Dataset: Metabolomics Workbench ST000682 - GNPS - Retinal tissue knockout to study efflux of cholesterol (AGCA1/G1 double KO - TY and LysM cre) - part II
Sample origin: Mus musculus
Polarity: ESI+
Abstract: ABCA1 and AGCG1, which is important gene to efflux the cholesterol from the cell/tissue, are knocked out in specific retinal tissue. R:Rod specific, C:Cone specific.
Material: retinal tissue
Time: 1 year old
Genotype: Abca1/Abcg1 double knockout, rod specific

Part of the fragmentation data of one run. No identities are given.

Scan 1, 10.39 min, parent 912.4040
Ion m/z | Intensity [%]
:-: | :-:
577.5182 | 2
601.5215 | 38
603.5341 | 20
606.8455 | 8
607.8534 | 84
608.8596 | 100
609.8661 | 91
610.8724 | 66
611.8787 | 48
612.8853 | 31
613.8925 | 15
627.5360 | 3
879.7433 | 17
883.7709 | 6
900.8041 | 70
909.3984 | 5

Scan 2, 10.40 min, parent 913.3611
Ion m/z | Intensity [%]
:-: | :-:
607.8550 | 21
608.8601 | 93
609.8664 | 100
610.8717 | 86
611.8791 | 60
612.8855 | 35
613.8913 | 16
614.8947 | 3
910.4065 | 4

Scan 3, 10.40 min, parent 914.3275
Ion m/z | Intensity [%]
:-: | :-:
608.8607 | 15
609.8654 | 68
610.8715 | 75
611.8772 | 55
612.8840 | 36
613.8906 | 16
614.8957 | 2
911.4097 | 3
914.3254 | 100

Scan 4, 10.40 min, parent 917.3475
Ion m/z | Intensity [%]
:-: | :-:
609.8664 | 4
610.8743 | 5
610.9288 | 3
611.8781 | 36
612.8832 | 100
613.8892 | 79
614.8949 | 23
615.8962 | 3
914.3340 | 3
914.4151 | 5
917.3431 | 82

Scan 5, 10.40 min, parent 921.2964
Ion m/z | Intensity [%]
:-: | :-:
610.8997 | 1
611.8787 | 5
612.8842 | 24
613.8912 | 19
614.8945 | 14
615.8973 | 19
616.9009 | 16
617.9026 | 1
632.8531 | 1
633.8595 | 1
917.3408 | 3
918.3630 | 2
921.3015 | 100

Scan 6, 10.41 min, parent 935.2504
Ion m/z | Intensity [%]
:-: | :-:
613.8920 | 3
614.8959 | 9
615.8994 | 15
616.9020 | 13
921.2982 | 100
935.2537 | 8

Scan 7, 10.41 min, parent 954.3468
Ion m/z | Intensity [%]
:-: | :-:
59.0633 | 4
614.8967 | 6
615.8977 | 8
616.9020 | 8
921.2977 | 100
935.2537 | 21
954.3466 | 36

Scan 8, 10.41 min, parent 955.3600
Ion m/z | Intensity [%]
:-: | :-:
59.0627 | 9
614.9009 | 5
615.8984 | 7
616.8984 | 6
921.2969 | 100
935.2524 | 21
955.3525 | 99

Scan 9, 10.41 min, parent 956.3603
Ion m/z | Intensity [%]
:-: | :-:
59.0634 | 8
614.8995 | 1
615.9020 | 3
616.9070 | 3
921.2997 | 40
935.2604 | 7
954.3577 | 22
956.3633 | 100

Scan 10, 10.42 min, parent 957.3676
Ion m/z | Intensity [%]
:-: | :-:
59.0632 | 7
921.2955 | 14
935.2593 | 2
954.3377 | 9
955.3575 | 18
955.7711 | 5
957.3676 | 100

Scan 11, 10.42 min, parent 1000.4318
Ion m/z | Intensity [%]
:-: | :-:
655.5687 | 3
921.2994 | 7
954.3477 | 4
955.3528 | 13
955.7730 | 4
956.3586 | 34
956.7778 | 4
957.3691 | 100
957.7925 | 5

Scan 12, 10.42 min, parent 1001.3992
Ion m/z | Intensity [%]
:-: | :-:
102.1280 | 3
651.5292 | 3
655.5648 | 9
656.5675 | 4
699.5416 | 3
918.2764 | 4
919.2850 | 8
921.2880 | 5
921.3347 | 2
954.3510 | 5
955.3503 | 11
956.3585 | 31
956.7751 | 5
957.3683 | 100
957.7850 | 3

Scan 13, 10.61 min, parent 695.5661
Ion m/z | Intensity [%]
:-: | :-:
327.2295 | 4
369.3498 | 91
579.5346 | 2
580.5363 | 100
690.6173 | 20
690.7000 | 4
690.7393 | 3
695.5642 | 90

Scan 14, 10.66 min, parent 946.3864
Ion m/z | Intensity [%]
:-: | :-:
537.4879 | 4
551.5039 | 43
565.5166 | 16
579.5334 | 23
609.8664 | 2
610.8654 | 3
611.8804 | 2
641.9255 | 5
642.9291 | 6
643.9263 | 3
644.9410 | 2
653.5430 | 4
838.5370 | 4
838.6250 | 9
838.7828 | 100
946.3852 | 42

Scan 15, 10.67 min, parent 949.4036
Ion m/z | Intensity [%]
:-: | :-:
551.4994 | 6
565.5100 | 2
579.5352 | 4
610.8725 | 2
611.8806 | 2
612.8867 | 13
613.8895 | 8
641.9165 | 3
642.9276 | 4
643.9301 | 5
644.9395 | 30
645.9481 | 14
838.6187 | 1
838.7849 | 19
946.3869 | 28
946.7845 | 9
946.8729 | 3
949.4033 | 100

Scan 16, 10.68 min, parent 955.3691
Ion m/z | Intensity [%]
:-: | :-:
606.5505 | 3
608.5691 | 6
609.5704 | 8
610.5738 | 4
612.8829 | 10
613.8956 | 7
644.9397 | 23
645.9459 | 13
653.5477 | 5
654.5475 | 6
682.5792 | 4
838.7830 | 6
938.8257 | 8
946.3812 | 10
949.4022 | 87
949.7594 | 42
949.9220 | 5
955.3641 | 100

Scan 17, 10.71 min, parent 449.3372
Ion m/z | Intensity [%]
:-: | :-:
59.0626 | 66
301.1398 | 100
383.1345 | 2
383.3301 | 55
449.3393 | 41

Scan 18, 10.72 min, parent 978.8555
Ion m/z | Intensity [%]
:-: | :-:
551.5045 | 60
565.5189 | 11
579.5355 | 100
633.5818 | 5
852.8024 | 52
978.8496 | 30

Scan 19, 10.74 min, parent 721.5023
Ion m/z | Intensity [%]
:-: | :-:
59.0626 | 3
189.1646 | 1
243.2125 | 2
369.3525 | 54
429.1031 | 2
451.2098 | 2
492.1617 | 1
492.3399 | 1
492.4013 | 18
551.4979 | 3
580.5350 | 8
649.5608 | 2
666.4476 | 2
666.4755 | 1
666.6168 | 10
666.6791 | 2
704.7454 | 2
721.4933 | 100

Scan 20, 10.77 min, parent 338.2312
Ion m/z | Intensity [%]
:-: | :-:
59.0628 | 100
60.0669 | 21
60.0826 | 29
101.0611 | 10
102.1291 | 4
125.0962 | 4
149.0247 | 11
170.0992 | 5
321.1977 | 6
321.3133 | 6

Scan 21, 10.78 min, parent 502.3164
Ion m/z | Intensity [%]
:-: | :-:
88.1123 | 63
121.0612 | 3
149.0233 | 11
165.0876 | 6
199.1423 | 3
245.1515 | 7
255.1473 | 3
279.1540 | 12
321.1876 | 6
338.2159 | 19
338.2349 | 16
338.2528 | 3
338.2918 | 9
338.3422 | 45
484.2210 | 4
485.3381 | 7
485.3550 | 6
502.3196 | 100

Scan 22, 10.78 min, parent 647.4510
Ion m/z | Intensity [%]
:-: | :-:
149.0199 | 2
291.2302 | 2
338.2027 | 7
338.2324 | 13
338.2841 | 5
338.3277 | 3
338.3448 | 16
347.1862 | 4
361.2762 | 5
441.3107 | 3
467.3658 | 4
485.3554 | 14
502.2725 | 3
502.3173 | 71
502.3806 | 23
502.4426 | 3
502.4861 | 5
647.4603 | 100

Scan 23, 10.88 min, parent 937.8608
Ion m/z | Intensity [%]
:-: | :-:
88.1128 | 11
89.0715 | 3
579.5360 | 7
601.5152 | 2
602.5231 | 2
871.7707 | 49
872.7771 | 100
929.7326 | 79
929.9280 | 2

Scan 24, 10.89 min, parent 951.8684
Ion m/z | Intensity [%]
:-: | :-:
102.1283 | 2
579.5345 | 7
871.7722 | 19
872.7775 | 28
929.7280 | 24
937.8700 | 100

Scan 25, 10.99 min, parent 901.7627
Ion m/z | Intensity [%]
:-: | :-:
579.5336 | 66
593.5491 | 11
607.5657 | 26
880.8336 | 100
901.7683 | 77

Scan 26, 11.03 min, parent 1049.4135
Ion m/z | Intensity [%]
:-: | :-:
575.4995 | 2
603.5335 | 4
605.5466 | 6
607.5645 | 3
631.5687 | 7
633.5839 | 7
635.5972 | 4
659.5959 | 3
661.6192 | 2
906.8513 | 15
911.8026 | 50
911.8936 | 3
924.3374 | 8
932.8628 | 55
1049.4159 | 100

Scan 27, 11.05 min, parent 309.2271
Ion m/z | Intensity [%]
:-: | :-:
56.0596 | 5
59.0502 | 58
59.0632 | 29
62.9877 | 5
117.0939 | 7
123.1199 | 14
127.0880 | 86
141.0451 | 8
141.1021 | 19
143.1541 | 11
175.1488 | 17
196.1433 | 13
207.0938 | 18
208.1004 | 9
226.1465 | 10
226.9889 | 17
227.0000 | 100
286.0337 | 49

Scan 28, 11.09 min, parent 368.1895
Ion m/z | Intensity [%]
:-: | :-:
60.0510 | 2
88.1127 | 100
89.1164 | 42
90.1196 | 5
101.0613 | 7
102.0879 | 4
351.2008 | 2
351.2342 | 11

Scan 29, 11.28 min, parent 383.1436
Ion m/z | Intensity [%]
:-: | :-:
179.1062 | 2
235.1689 | 16
301.1410 | 100
383.1442 | 5

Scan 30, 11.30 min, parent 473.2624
Ion m/z | Intensity [%]
:-: | :-:
59.0624 | 44
149.0218 | 11
167.0306 | 3
235.1744 | 3
293.1774 | 3
301.1419 | 100
383.1398 | 6
383.2327 | 3
383.2618 | 5
383.3315 | 62
413.2702 | 8
419.1976 | 5
419.2375 | 4
419.2593 | 3
419.2961 | 16
419.3252 | 9
419.3677 | 3
473.2654 | 96

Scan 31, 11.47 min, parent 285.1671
Ion m/z | Intensity [%]
:-: | :-:
142.0869 | 7
155.0287 | 3
173.0417 | 36
183.0110 | 7
191.0499 | 6
198.1363 | 4
199.0242 | 18
200.9691 | 4
201.1217 | 5
201.9657 | 3
202.9683 | 5
225.0513 | 7
226.9969 | 60
227.0883 | 3
229.1066 | 13
243.1331 | 7
247.1126 | 6
285.1690 | 100

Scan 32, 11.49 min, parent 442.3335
Ion m/z | Intensity [%]
:-: | :-:
59.0511 | 7
88.1125 | 4
173.0403 | 5
175.1324 | 15
199.0249 | 5
225.0540 | 3
226.9965 | 18
229.1064 | 4
233.1725 | 11
251.1852 | 3
285.1308 | 9
285.1681 | 28
303.1808 | 8
327.2943 | 3
341.2371 | 4
357.1457 | 11
425.3118 | 85
442.3369 | 100

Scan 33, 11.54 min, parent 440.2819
Ion m/z | Intensity [%]
:-: | :-:
165.0898 | 8
198.9905 | 9
203.1255 | 2
205.1214 | 2
311.1124 | 2
401.3421 | 2
423.2457 | 6
429.2360 | 13
429.3734 | 100

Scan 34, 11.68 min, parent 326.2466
Ion m/z | Intensity [%]
:-: | :-:
59.0515 | 11
88.1134 | 10
117.0894 | 2
173.0411 | 9
175.1320 | 10
193.1454 | 2
199.0220 | 2
229.1022 | 4
233.1701 | 3
247.1148 | 2
265.9840 | 3
285.1678 | 35
291.1513 | 2
303.1752 | 13
309.2281 | 100
326.2505 | 29

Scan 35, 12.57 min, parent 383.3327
Ion m/z | Intensity [%]
:-: | :-:
81.0689 | 2
119.0897 | 2
133.1033 | 2
135.1108 | 1
137.1301 | 1
145.1042 | 3
149.0230 | 16
149.1212 | 1
157.0987 | 2
185.1347 | 2
209.0734 | 1
247.2440 | 2
271.2145 | 1
284.2874 | 5
300.1851 | 2
301.1444 | 40
301.1885 | 1
383.3308 | 100

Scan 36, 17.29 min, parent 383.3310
Ion m/z | Intensity [%]
:-: | :-:
121.0300 | 2
149.0228 | 100
205.0867 | 11
279.0907 | 2
279.1563 | 8
383.3318 | 63
